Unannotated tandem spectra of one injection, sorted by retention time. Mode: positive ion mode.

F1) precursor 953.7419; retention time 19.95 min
BEGIN PEAKS
71.0853 = 0.01
431.2775 = 0.01
463.3744 = 0.02
487.3768 = 0.03
543.3585 = 0.02
559.3947 = 0.02
587.4211 = 0.01
589.4093 = 0.01
639.4978 = 0.02
653.4694 = 0.01
671.4857 = 0.02
698.5076 = 0.03
699.5159 = 0.02
700.5237 = 0.04
709.5047 = 0.02
711.5146 = 0.02
753.5620 = 0.01
754.5700 = 0.02
781.5964 = 0.06
782.5994 = 0.01
783.6157 = 0.03
784.6168 = 0.02
799.6050 = 0.05
811.6055 = 0.03
813.6201 = 0.03
822.5907 = 0.03
823.6074 = 0.14
824.6061 = 0.01
824.6483 = 0.04
840.6085 = 0.02
841.6499 = 0.02
865.6524 = 0.19
866.6574 = 0.04
935.7297 = 0.28
936.7366 = 0.06
953.7416 = 1.00
END PEAKS

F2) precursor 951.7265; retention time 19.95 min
BEGIN PEAKS
169.1561 = 0.02
319.2244 = 0.03
351.2155 = 0.02
377.1927 = 0.02
443.3134 = 0.02
444.2853 = 0.02
489.2856 = 0.02
599.3900 = 0.02
639.4926 = 0.03
655.4952 = 0.03
656.4930 = 0.02
670.5065 = 0.02
697.5055 = 0.02
698.5013 = 0.03
699.5090 = 0.02
711.5209 = 0.02
725.5284 = 0.02
739.5447 = 0.03
740.5546 = 0.03
780.5847 = 0.02
781.5979 = 0.03
782.6066 = 0.02
811.6024 = 0.03
821.5900 = 0.20
822.5940 = 0.04
822.6319 = 0.07
823.6046 = 0.04
835.6389 = 0.02
838.5842 = 0.02
849.6180 = 0.06
851.6362 = 0.02
863.6372 = 0.23
864.6386 = 0.06
933.7153 = 0.17
934.7193 = 0.06
951.7269 = 1.00
END PEAKS

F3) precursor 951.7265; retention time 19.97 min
BEGIN PEAKS
121.0989 = 0.02
159.1182 = 0.02
183.1762 = 0.02
319.2252 = 0.03
365.1891 = 0.02
420.2758 = 0.02
476.2002 = 0.02
518.3542 = 0.03
545.3407 = 0.02
567.4057 = 0.04
581.4794 = 0.02
597.3734 = 0.02
637.4765 = 0.03
655.4893 = 0.03
669.4651 = 0.02
696.4936 = 0.02
711.5204 = 0.03
725.5333 = 0.03
767.5740 = 0.02
781.5956 = 0.04
782.6039 = 0.07
793.5971 = 0.03
795.5770 = 0.03
811.6083 = 0.03
812.6098 = 0.03
821.5928 = 0.27
822.5967 = 0.06
822.6324 = 0.08
823.6064 = 0.04
839.6331 = 0.03
851.6387 = 0.05
863.6400 = 0.34
864.6370 = 0.05
933.7176 = 0.15
934.7178 = 0.08
951.7267 = 1.00
END PEAKS

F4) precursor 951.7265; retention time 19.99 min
BEGIN PEAKS
317.1687 = 0.02
319.2218 = 0.03
366.1996 = 0.02
487.3758 = 0.03
531.3673 = 0.02
600.3959 = 0.02
601.4011 = 0.02
637.4753 = 0.02
638.4940 = 0.02
639.4959 = 0.05
655.4930 = 0.02
669.4669 = 0.02
683.4819 = 0.02
696.4913 = 0.02
698.5018 = 0.05
698.5685 = 0.02
711.5157 = 0.04
739.5443 = 0.02
765.5602 = 0.02
781.5957 = 0.03
782.6008 = 0.03
783.6009 = 0.02
797.5945 = 0.02
811.6108 = 0.03
821.5928 = 0.19
822.6313 = 0.12
823.6079 = 0.04
823.6324 = 0.03
835.6403 = 0.02
851.6359 = 0.02
863.6372 = 0.34
864.6398 = 0.10
905.7263 = 0.02
933.7169 = 0.20
934.7196 = 0.04
951.7263 = 1.00
END PEAKS

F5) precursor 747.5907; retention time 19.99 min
BEGIN PEAKS
81.0686 = 0.05
85.0993 = 0.02
171.1175 = 0.02
185.1322 = 0.04
199.1433 = 0.03
203.1784 = 0.02
211.0899 = 0.02
211.1494 = 0.02
223.1328 = 0.03
265.1071 = 0.02
313.2726 = 0.02
317.2099 = 0.26
317.2818 = 0.02
318.2110 = 0.01
319.2236 = 0.11
351.2136 = 0.28
353.2310 = 0.04
429.0227 = 0.01
429.3724 = 0.04
430.3802 = 0.02
436.3579 = 0.02
437.2959 = 0.02
451.3536 = 0.14
452.3619 = 0.02
453.3681 = 0.01
469.3632 = 0.02
489.3873 = 0.03
579.4677 = 0.02
601.5159 = 0.02
617.3933 = 0.02
618.0790 = 0.01
619.4761 = 0.05
715.5701 = 0.01
729.5811 = 0.08
730.5829 = 0.02
747.5926 = 1.00
END PEAKS

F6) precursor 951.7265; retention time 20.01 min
BEGIN PEAKS
269.0984 = 0.02
349.1598 = 0.02
487.3762 = 0.02
501.3562 = 0.03
541.3432 = 0.03
541.3880 = 0.02
625.4445 = 0.02
637.4804 = 0.06
639.5013 = 0.06
651.4568 = 0.04
667.4507 = 0.02
669.4656 = 0.02
681.5128 = 0.03
684.4922 = 0.02
698.5092 = 0.06
710.4990 = 0.02
711.5154 = 0.06
737.5387 = 0.02
739.5417 = 0.04
763.5143 = 0.02
779.5823 = 0.02
781.5980 = 0.03
782.6018 = 0.02
783.6038 = 0.02
821.5955 = 0.20
822.6368 = 0.13
823.6147 = 0.07
834.6297 = 0.02
835.6366 = 0.03
845.6187 = 0.02
851.6407 = 0.02
863.6393 = 0.31
864.6424 = 0.13
933.7155 = 0.19
934.7187 = 0.07
951.7274 = 1.00
END PEAKS

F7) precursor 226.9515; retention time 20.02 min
BEGIN PEAKS
72.1446 = 0.14
85.3332 = 0.16
90.9761 = 1.00
END PEAKS

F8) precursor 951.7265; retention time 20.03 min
BEGIN PEAKS
319.2230 = 0.06
335.2174 = 0.02
391.1724 = 0.02
515.3684 = 0.03
559.3607 = 0.02
585.3700 = 0.02
613.3983 = 0.03
615.4599 = 0.03
639.4936 = 0.04
656.4843 = 0.02
669.4650 = 0.03
698.5104 = 0.02
711.5205 = 0.03
723.5247 = 0.03
737.5295 = 0.02
753.5596 = 0.02
768.5874 = 0.02
779.5858 = 0.02
781.5933 = 0.07
782.6086 = 0.03
797.5925 = 0.02
811.6049 = 0.02
820.5764 = 0.02
821.6074 = 0.11
822.5958 = 0.04
822.6342 = 0.16
823.6039 = 0.02
823.6399 = 0.04
839.6473 = 0.02
863.6389 = 0.38
864.6374 = 0.10
905.6833 = 0.02
933.7156 = 0.15
934.7217 = 0.05
935.7302 = 0.02
951.7261 = 1.00
END PEAKS

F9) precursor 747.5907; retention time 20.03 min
BEGIN PEAKS
105.0694 = 0.02
142.0780 = 0.02
149.0942 = 0.01
163.1488 = 0.01
167.0663 = 0.01
175.1125 = 0.02
187.1477 = 0.02
211.1458 = 0.02
229.1949 = 0.02
234.1318 = 0.02
263.1230 = 0.02
281.1635 = 0.01
317.2094 = 0.08
318.1815 = 0.03
319.2245 = 0.06
335.2199 = 0.01
337.2305 = 0.02
351.2134 = 0.40
352.2173 = 0.01
353.2291 = 0.02
429.3736 = 0.02
430.3772 = 0.01
433.3463 = 0.01
451.3533 = 0.13
452.3659 = 0.02
492.3869 = 0.02
503.2922 = 0.02
589.4630 = 0.02
618.4991 = 0.02
619.4709 = 0.02
634.4849 = 0.02
659.4971 = 0.02
689.5868 = 0.01
729.5721 = 0.01
730.5810 = 0.01
747.5903 = 1.00
END PEAKS

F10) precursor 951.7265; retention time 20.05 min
BEGIN PEAKS
161.0961 = 0.03
179.1471 = 0.02
319.2240 = 0.03
339.2835 = 0.02
545.3875 = 0.02
574.4193 = 0.03
639.4944 = 0.05
667.4918 = 0.03
669.4702 = 0.03
669.4946 = 0.02
670.4783 = 0.02
681.5071 = 0.02
696.4886 = 0.03
698.5039 = 0.02
709.4985 = 0.03
724.5208 = 0.03
763.5132 = 0.03
767.5692 = 0.03
781.5993 = 0.05
782.6009 = 0.05
783.6027 = 0.03
793.5966 = 0.02
811.6093 = 0.03
821.5916 = 0.09
821.6237 = 0.08
822.6331 = 0.19
823.6301 = 0.06
833.6279 = 0.04
839.6443 = 0.03
851.6290 = 0.02
863.6365 = 0.39
864.6428 = 0.10
905.6908 = 0.03
933.7198 = 0.20
934.7233 = 0.07
951.7264 = 1.00
END PEAKS

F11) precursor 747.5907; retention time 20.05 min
BEGIN PEAKS
71.0841 = 0.02
82.0025 = 0.04
111.1124 = 0.01
134.0625 = 0.03
191.1028 = 0.01
226.1750 = 0.03
249.1466 = 0.03
263.1237 = 0.07
270.9787 = 0.02
289.2874 = 0.02
299.2743 = 0.01
312.9988 = 0.01
317.2087 = 0.11
317.2842 = 0.01
319.2245 = 0.04
333.2061 = 0.01
351.2137 = 0.45
352.7495 = 0.01
354.2301 = 0.01
383.3673 = 0.02
393.3504 = 0.02
395.3718 = 0.01
411.3675 = 0.01
429.3439 = 0.01
451.3516 = 0.08
452.3583 = 0.03
453.3708 = 0.01
565.4045 = 0.01
603.4774 = 0.01
617.4439 = 0.02
635.4822 = 0.01
659.5091 = 0.02
661.4843 = 0.02
679.6046 = 0.07
687.5916 = 0.01
747.5914 = 1.00
END PEAKS

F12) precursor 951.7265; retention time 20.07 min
BEGIN PEAKS
247.1301 = 0.02
280.2335 = 0.02
319.2232 = 0.02
378.2855 = 0.02
497.3290 = 0.02
626.4495 = 0.02
637.4731 = 0.02
639.4956 = 0.02
655.4875 = 0.03
669.4739 = 0.03
683.4781 = 0.03
696.4943 = 0.06
697.4968 = 0.03
698.5076 = 0.02
699.5276 = 0.02
711.5209 = 0.02
723.5247 = 0.06
767.5862 = 0.03
779.5801 = 0.05
781.5942 = 0.03
782.6016 = 0.04
794.5844 = 0.02
799.6044 = 0.02
821.5934 = 0.09
821.6246 = 0.06
822.6333 = 0.23
823.6396 = 0.08
835.6454 = 0.02
836.6431 = 0.02
839.6361 = 0.03
851.6415 = 0.03
863.6370 = 0.31
864.6412 = 0.09
933.7162 = 0.17
934.7205 = 0.06
951.7258 = 1.00
END PEAKS

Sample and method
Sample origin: Austrobuxus carunculatus
Preparation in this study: Fruit extracted with ethyl acetate; Agilent 6540 Q-TOF LC-MS/MS, DDA, positive ionisation.
Method: Agilent 6540 Q-TOF, DDA, positive mode
Material: fruit
Extract: ethyl acetate
Title: Austrobuxus carunculatus submission
Tags: Plant, Austrobuxus, Natural Product, Picrodendraceae
MassIVE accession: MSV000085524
